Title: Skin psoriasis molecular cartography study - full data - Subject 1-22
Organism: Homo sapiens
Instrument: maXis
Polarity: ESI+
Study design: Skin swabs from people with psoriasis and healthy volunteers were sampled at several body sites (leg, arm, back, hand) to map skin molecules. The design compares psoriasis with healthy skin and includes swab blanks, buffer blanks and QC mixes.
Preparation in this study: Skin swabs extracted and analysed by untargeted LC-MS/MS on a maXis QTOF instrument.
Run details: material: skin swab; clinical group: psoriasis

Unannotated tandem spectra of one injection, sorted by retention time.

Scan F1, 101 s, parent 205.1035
188.0715   1.000
205.1009   0.226
146.0568   0.197
189.0877   0.140
187.0018   0.125
159.0877   0.098
143.0730   0.093
170.0551   0.079
162.9645   0.077
177.0071   0.075
181.0634   0.075
160.1208   0.070
189.1129   0.056
147.0596   0.052
187.0958   0.049
132.0760   0.045

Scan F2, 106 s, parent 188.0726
188.0713   1.000
146.0588   0.179
170.0620   0.169
144.0756   0.165
117.0583   0.158
147.0625   0.135
181.9475   0.086

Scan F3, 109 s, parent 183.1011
183.0981   1.000
159.9670   0.771
141.9561   0.266
164.0771   0.149
124.0730   0.147
113.9637   0.135
131.9718   0.114
125.0653   0.105
177.9780   0.096
160.8713   0.049

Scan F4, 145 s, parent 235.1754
86.0932   1.000
217.1177   0.974
99.0432   0.593
87.0920   0.505
157.0999   0.505
193.0944   0.469
212.9602   0.460
206.1124   0.381

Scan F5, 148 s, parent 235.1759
235.1783   1.000
86.0913   0.281
217.1517   0.061
216.9642   0.026

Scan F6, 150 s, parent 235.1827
235.1805   1.000
86.0947   0.191
87.1001   0.088
204.0242   0.059
207.0561   0.046
194.1344   0.018

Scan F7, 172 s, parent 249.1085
249.1121   1.000
231.1684   0.203
157.0477   0.128
240.1200   0.121
204.0755   0.113
203.0674   0.106
191.0716   0.101
231.1097   0.101
213.1097   0.090
187.0807   0.070

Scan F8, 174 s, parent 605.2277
605.2219   1.000
574.2186   0.129
379.0853   0.114
415.0278   0.112
285.1458   0.090
401.1090   0.090
406.1967   0.088
562.1785   0.084
318.0233   0.080
249.1108   0.076
279.0356   0.075
551.1284   0.073
499.1891   0.067
411.1302   0.065
567.3883   0.063
458.1999   0.059
297.0371   0.057
474.9011   0.057
575.2065   0.053

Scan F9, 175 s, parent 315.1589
279.1344   1.000
297.1481   0.704
298.1534   0.482
280.1383   0.469
211.0699   0.293
241.0876   0.278
313.2849   0.237
120.0795   0.186
274.9264   0.186
182.0634   0.176
181.0826   0.171
236.0926   0.151
263.1903   0.148
171.0222   0.145
281.1338   0.138
161.0234   0.135
166.0824   0.135
199.0749   0.133
281.1017   0.133
296.1285   0.133
313.1599   0.130
225.1017   0.128
249.0882   0.128
157.0633   0.117
199.0407   0.115
225.0773   0.115
295.1441   0.105
241.0325   0.099

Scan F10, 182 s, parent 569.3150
569.3087   1.000
267.1196   0.285
249.1186   0.225
145.0502   0.143
531.1118   0.139
246.9165   0.115
250.1065   0.109
201.0893   0.104
206.0473   0.104
233.0792   0.090
567.1238   0.086
365.1538   0.082
303.0365   0.080
549.3538   0.080
372.9680   0.074
193.0747   0.072
237.0108   0.072
517.1660   0.072
439.1146   0.068
567.2204   0.066
566.3826   0.061
283.6874   0.043
208.1335   0.037

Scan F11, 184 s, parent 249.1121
123.0444   1.000
187.1114   0.883
226.0736   0.701
231.1026   0.675
187.0803   0.623
243.0997   0.584
232.1298   0.546
218.0911   0.403
169.1547   0.273
186.0602   0.273

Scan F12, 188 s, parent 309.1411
309.1449   1.000
214.9899   0.200
273.1324   0.200
193.0162   0.167
305.0385   0.167
251.1782   0.142
170.9753   0.136
174.9725   0.136
243.0155   0.133
215.1392   0.117
274.0193   0.106
291.1296   0.100
307.1491   0.047

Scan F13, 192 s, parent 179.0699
179.0727   1.000
121.0251   0.164
163.0406   0.132
96.9380   0.126

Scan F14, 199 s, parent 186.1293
163.1135   1.000
186.1284   0.912
179.0587   0.189
125.0971   0.174
181.1272   0.174
164.1171   0.168
155.0814   0.159
114.9688   0.153
145.1026   0.153
182.1268   0.153
163.9696   0.145
105.9346   0.139
165.1107   0.136
177.0114   0.136
146.9637   0.035

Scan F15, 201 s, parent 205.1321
205.1328   1.000
111.0439   0.138
169.0872   0.130
178.9870   0.048

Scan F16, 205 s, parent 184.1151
184.1163   1.000
181.1289   0.460
156.1371   0.291
161.1033   0.270
163.1108   0.232
180.0228   0.181
143.0860   0.165
161.9584   0.165

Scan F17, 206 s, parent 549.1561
549.1579   1.000
381.0354   0.149
283.0877   0.132
364.1820   0.118
220.0408   0.112
115.9566   0.108
420.8848   0.108
245.0681   0.106
544.9880   0.104
299.1200   0.101
187.0934   0.097
531.4930   0.093
247.9235   0.085
277.0321   0.085
545.1574   0.083
184.0748   0.081
342.9164   0.070
181.0409   0.066
284.0745   0.062
355.0674   0.060
454.7432   0.056
321.9361   0.050
168.9727   0.035
269.9553   0.027

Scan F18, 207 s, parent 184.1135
184.1172   1.000
161.0955   0.670
162.1033   0.232
181.1175   0.178
115.0566   0.148
159.9714   0.146
156.1365   0.130
163.1157   0.102
179.1056   0.087

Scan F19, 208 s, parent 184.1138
184.1121   1.000
161.0965   0.343
179.1097   0.158
159.9698   0.136
97.9721   0.134
137.1370   0.127
177.1336   0.112
156.1414   0.110
162.1049   0.108
143.9982   0.086
131.9733   0.084
181.1227   0.072
126.9666   0.071
163.1138   0.045
141.9481   0.033

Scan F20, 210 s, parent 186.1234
163.1135   1.000
181.1245   0.762
164.1163   0.284
98.9930   0.118
160.9493   0.107
170.0834   0.093
145.1000   0.092
162.0999   0.090
181.9493   0.089
145.1153   0.054
181.0144   0.048

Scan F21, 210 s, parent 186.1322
163.1146   1.000
186.1289   0.739
181.1241   0.328
145.1040   0.207
164.1163   0.160
127.0963   0.136
177.0137   0.110
143.9889   0.087
125.0338   0.076
75.0277   0.074
167.1057   0.074
161.9640   0.066

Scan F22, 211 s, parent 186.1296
163.1135   1.000
186.1288   0.427
181.1243   0.377
135.0807   0.099
145.1015   0.088
139.0778   0.077
164.1147   0.077
85.0261   0.074
99.0601   0.072
107.0507   0.069
125.0271   0.068
143.9939   0.065
117.9769   0.057
162.0959   0.054
165.1124   0.050
177.0126   0.045
167.0211   0.032
163.2040   0.020
121.0577   0.018

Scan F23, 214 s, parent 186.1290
163.1153   1.000
186.1279   0.740
181.1238   0.495
127.0944   0.268
164.1138   0.210
145.1026   0.182
181.9487   0.142
75.0241   0.108
85.0655   0.086

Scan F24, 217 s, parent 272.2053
272.2034   1.000
149.0594   0.088
185.0574   0.072
112.0748   0.063
173.0989   0.055
213.1207   0.053
237.1486   0.050
98.0708   0.049
213.0891   0.039
242.1841   0.036
215.1519   0.031
244.7956   0.019
216.9759   0.015
214.8831   0.013

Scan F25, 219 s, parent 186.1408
163.1112   1.000
181.1252   0.303
145.1084   0.193
139.1172   0.141
146.9585   0.126
90.9467   0.124
127.0918   0.116
179.1200   0.116
165.1188   0.111
181.1032   0.111
163.9410   0.104
128.1045   0.102
164.1167   0.102
182.1295   0.043
81.0713   0.034
103.0509   0.022
79.0106   0.019

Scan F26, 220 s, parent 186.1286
163.1137   1.000
186.1303   0.767
181.1224   0.383
145.1049   0.259
117.0758   0.066
75.0224   0.054
79.0230   0.050
164.1201   0.047
93.0381   0.046
179.9548   0.028

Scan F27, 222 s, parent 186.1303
163.1152   1.000
186.1322   0.925
181.1246   0.220
145.1028   0.115
164.1220   0.093
182.1276   0.063
95.0866   0.057
110.0657   0.055
146.1074   0.054
163.9378   0.053
99.0625   0.049
181.9534   0.046
119.9697   0.041
170.0618   0.041
93.0389   0.035
127.0984   0.017

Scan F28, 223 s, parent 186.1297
163.1141   1.000
186.1300   0.718
181.1266   0.217
145.1068   0.149
127.0906   0.141
99.0677   0.072
117.0721   0.063
146.1017   0.060
164.1092   0.057
181.1000   0.056
169.0835   0.054
114.9738   0.050
181.9466   0.045
163.0427   0.022

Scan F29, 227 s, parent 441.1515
441.1573   1.000
209.1253   0.114
164.1216   0.112
220.0770   0.109
121.0308   0.105
97.0760   0.097
137.0997   0.097
232.1015   0.093
438.2646   0.091
284.1800   0.088
209.0763   0.086
213.1100   0.082
237.1611   0.078
384.1699   0.076
399.1635   0.072
367.2439   0.067
435.9926   0.065
363.1536   0.057
392.1692   0.051
421.2045   0.040
187.0425   0.036
269.0839   0.027

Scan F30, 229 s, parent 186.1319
163.1145   1.000
186.1312   0.950
181.1231   0.316
164.1160   0.181
145.1128   0.079
99.0637   0.074
80.9982   0.067
158.1404   0.065
127.0911   0.059
164.0587   0.057
111.1150   0.044
120.0456   0.042
128.0913   0.041
182.1271   0.036
77.0085   0.033
97.0418   0.033
162.0912   0.027
163.1864   0.026
180.0206   0.026
